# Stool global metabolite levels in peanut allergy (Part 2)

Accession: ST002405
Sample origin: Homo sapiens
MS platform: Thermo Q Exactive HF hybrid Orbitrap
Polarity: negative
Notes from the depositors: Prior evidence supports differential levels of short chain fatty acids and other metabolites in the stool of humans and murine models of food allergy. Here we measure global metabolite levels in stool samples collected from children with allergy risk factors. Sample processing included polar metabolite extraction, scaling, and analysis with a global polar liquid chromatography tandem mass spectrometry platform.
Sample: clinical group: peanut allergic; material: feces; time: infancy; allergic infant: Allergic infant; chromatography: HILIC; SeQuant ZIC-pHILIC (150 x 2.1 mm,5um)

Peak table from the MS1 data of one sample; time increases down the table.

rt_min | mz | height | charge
5.10 | 432.155 | 5.8e4 | -
5.10 | 98.966 | 5.6e4 | -
5.10 | 117.018 | 4.4e4 | -
5.10 | 165.978 | 4.2e4 | -
5.13 | 371.077 | 9.9e4 | -
5.13 | 217.071 | 8.4e4 | -
5.13 | 299.041 | 7.5e4 | -
5.13 | 244.112 | 6.7e4 | -
5.13 | 172.061 | 5.8e4 | -
5.13 | 425.145 | 5.0e4 | -
5.13 | 160.061 | 4.8e4 | -
5.13 | 156.066 | 4.4e4 | -
5.13 | 186.023 | 4.1e4 | -
5.15 | 121.029 | 1.4e5 | -
5.15 | 262.093 | 1.2e5 | -
5.15 | 302.172 | 9.2e4 | -
5.15 | 123.901 | 8.8e4 | -
5.15 | 197.045 | 8.2e4 | -
5.15 | 177.011 | 8.1e4 | -
5.15 | 161.008 | 7.8e4 | -
5.15 | 129.055 | 6.6e4 | -
5.15 | 150.097 | 5.6e4 | -
5.15 | 393.120 | 5.5e4 | -
5.17 | 191.056 | 2.3e5 | -
5.17 | 220.061 | 1.5e5 | -
5.17 | 130.087 | 9.4e4 | -
5.17 | 114.038 | 9.2e4 | -
5.17 | 122.068 | 9.0e4 | -
5.17 | 94.029 | 9.0e4 | -
5.17 | 143.071 | 9.0e4 | -
5.17 | 157.050 | 8.3e4 | -
5.17 | 330.065 | 7.3e4 | -
5.17 | 364.112 | 4.9e4 | -
5.17 | 150.001 | 4.1e4 | -
5.17 | 519.333 | 4.1e4 | -
5.19 | 171.029 | 2.5e5 | -
5.19 | 269.103 | 1.7e5 | -
5.19 | 143.107 | 1.4e5 | -
5.19 | 301.166 | 1.2e5 | -
5.19 | 247.544 | 1.2e5 | -
5.19 | 161.009 | 1.2e5 | -
5.19 | 335.092 | 8.1e4 | 2
5.19 | 241.071 | 6.8e4 | -
5.19 | 128.079 | 6.3e4 | -
5.19 | 212.056 | 6.0e4 | -
5.19 | 253.071 | 5.8e4 | -
5.19 | 141.019 | 5.8e4 | -
5.19 | 419.098 | 5.7e4 | -
5.19 | 145.069 | 5.3e4 | -
5.19 | 275.077 | 4.9e4 | -
5.19 | 207.029 | 4.8e4 | -
5.19 | 233.066 | 4.7e4 | -
5.19 | 245.114 | 4.6e4 | -
5.19 | 432.657 | 4.6e4 | -
5.19 | 107.881 | 4.4e4 | -
5.21 | 231.135 | 2.8e5 | -
5.21 | 487.237 | 2.1e5 | -
5.21 | 331.118 | 2.0e5 | -
5.21 | 262.070 | 1.8e5 | 2
5.21 | 187.061 | 1.7e5 | -
5.21 | 392.120 | 1.6e5 | -
5.21 | 193.994 | 1.6e5 | -
5.21 | 291.645 | 1.5e5 | -
5.21 | 115.039 | 1.2e5 | -
5.21 | 168.998 | 1.1e5 | -
5.21 | 380.992 | 9.5e4 | -
5.21 | 143.034 | 8.5e4 | -
5.21 | 385.060 | 8.5e4 | -
5.21 | 89.048 | 8.4e4 | -
5.21 | 299.020 | 7.8e4 | -
5.21 | 248.023 | 7.5e4 | -
5.21 | 189.992 | 7.4e4 | -
5.21 | 239.056 | 7.1e4 | -
5.21 | 338.088 | 7.1e4 | -
5.21 | 176.071 | 7.0e4 | -
5.21 | 146.027 | 6.1e4 | -
5.21 | 178.000 | 5.7e4 | -
5.21 | 244.082 | 4.9e4 | -
5.21 | 229.035 | 4.5e4 | -
5.23 | 113.023 | 1.8e5 | -
5.23 | 129.018 | 1.2e5 | -
5.23 | 130.087 | 1.0e5 | -
5.23 | 145.050 | 9.3e4 | -
5.23 | 195.066 | 9.2e4 | -
5.23 | 122.068 | 9.0e4 | -
5.23 | 142.058 | 7.9e4 | -
5.23 | 117.018 | 6.8e4 | -
5.23 | 91.039 | 6.1e4 | -
5.23 | 583.294 | 5.8e4 | -
5.23 | 146.024 | 5.3e4 | -
5.23 | 449.109 | 5.1e4 | -
5.23 | 196.061 | 5.1e4 | -
5.23 | 190.017 | 4.9e4 | -
5.23 | 345.098 | 4.9e4 | -
5.23 | 266.052 | 4.8e4 | -
5.23 | 212.002 | 4.5e4 | -
5.23 | 172.611 | 4.5e4 | -
5.23 | 336.656 | 4.3e4 | -
5.26 | 203.055 | 1.8e5 | -
5.26 | 129.030 | 8.5e4 | -
5.26 | 138.055 | 7.8e4 | -
5.26 | 80.011 | 7.7e4 | -
5.26 | 213.124 | 7.4e4 | -
5.26 | 120.053 | 7.1e4 | -
5.26 | 71.013 | 6.0e4 | -
5.26 | 177.015 | 4.7e4 | -
5.26 | 331.103 | 4.1e4 | -
5.28 | 187.037 | 2.8e5 | -
5.28 | 131.071 | 1.4e5 | -
5.28 | 115.039 | 1.2e5 | -
5.28 | 171.138 | 9.9e4 | -
5.28 | 116.071 | 9.3e4 | -
5.28 | 96.969 | 8.7e4 | -
5.28 | 488.240 | 7.7e4 | -
5.28 | 129.091 | 4.8e4 | -
5.28 | 169.097 | 4.3e4 | -
5.30 | 128.035 | 2.2e5 | -
5.30 | 101.060 | 1.5e5 | -
5.30 | 261.088 | 1.4e5 | -
5.30 | 177.040 | 1.2e5 | -
5.30 | 161.045 | 1.2e5 | -
5.30 | 94.029 | 7.8e4 | -
5.30 | 98.024 | 7.0e4 | -
5.30 | 194.042 | 4.5e4 | -
5.30 | 332.182 | 4.1e4 | -
5.32 | 211.061 | 2.9e5 | -
5.32 | 148.069 | 2.0e5 | -
5.32 | 232.119 | 1.9e5 | -
5.32 | 164.553 | 1.6e5 | -
5.32 | 267.087 | 1.5e5 | -
5.32 | 193.053 | 1.1e5 | -
5.32 | 424.278 | 1.0e5 | -
5.32 | 100.039 | 9.8e4 | -
5.32 | 130.087 | 9.6e4 | -
5.32 | 419.134 | 9.5e4 | -
5.32 | 157.050 | 7.5e4 | -
5.32 | 166.957 | 6.4e4 | -
5.32 | 332.122 | 5.0e4 | -
5.32 | 222.593 | 4.9e4 | -
5.32 | 223.060 | 4.9e4 | -
5.32 | 250.094 | 4.2e4 | -
5.34 | 133.991 | 2.9e5 | -
5.34 | 165.559 | 1.5e5 | -
5.34 | 113.024 | 1.4e5 | -
5.34 | 101.023 | 1.3e5 | -
5.34 | 114.935 | 1.0e5 | -
5.34 | 253.108 | 1.0e5 | -
5.34 | 86.852 | 5.0e4 | -
5.34 | 287.150 | 4.3e4 | -
5.34 | 164.592 | 4.3e4 | -
5.37 | 166.044 | 1.7e5 | -
5.37 | 187.061 | 1.7e5 | -
5.37 | 115.076 | 1.0e5 | -
5.37 | 201.040 | 8.6e4 | -
5.37 | 145.050 | 8.2e4 | -
5.37 | 119.016 | 6.6e4 | -
5.37 | 134.046 | 5.6e4 | -
5.37 | 240.036 | 4.9e4 | -
5.37 | 519.332 | 4.4e4 | -
5.39 | 167.061 | 2.3e5 | 1
5.39 | 345.228 | 1.3e5 | -
5.39 | 184.061 | 1.1e5 | -
5.39 | 139.039 | 7.4e4 | -
5.39 | 138.055 | 6.4e4 | -
5.39 | 242.608 | 6.3e4 | -
5.39 | 252.087 | 6.1e4 | -
5.39 | 139.003 | 5.8e4 | -
5.39 | 122.000 | 5.3e4 | -
5.39 | 105.935 | 4.9e4 | -
5.39 | 150.055 | 4.9e4 | -
5.39 | 215.092 | 4.5e4 | -
5.39 | 181.036 | 4.2e4 | -
5.42 | 316.082 | 2.4e5 | -
5.42 | 167.034 | 1.9e5 | -
5.42 | 261.134 | 1.2e5 | -
5.42 | 101.060 | 1.2e5 | -
5.42 | 151.039 | 1.2e5 | -
5.42 | 155.034 | 1.1e5 | -
5.42 | 88.039 | 8.4e4 | -
5.42 | 329.088 | 7.9e4 | -
5.42 | 238.021 | 7.2e4 | -
5.42 | 97.028 | 6.9e4 | -
5.42 | 92.020 | 6.3e4 | -
5.42 | 103.998 | 5.5e4 | -
5.42 | 429.086 | 5.3e4 | -
5.42 | 177.022 | 5.3e4 | -
5.42 | 212.064 | 4.9e4 | -
5.42 | 264.109 | 4.8e4 | -
5.42 | 210.077 | 4.7e4 | -
5.42 | 107.884 | 4.5e4 | -
5.44 | 169.013 | 2.3e5 | -
5.44 | 121.029 | 1.4e5 | -
5.44 | 85.028 | 1.2e5 | -
5.44 | 143.034 | 6.9e4 | -
5.44 | 169.050 | 5.6e4 | -
5.44 | 116.934 | 5.4e4 | -
5.44 | 131.034 | 5.3e4 | -
5.44 | 164.035 | 5.0e4 | -
5.47 | 172.110 | 1.9e5 | -
5.47 | 217.108 | 1.8e5 | -
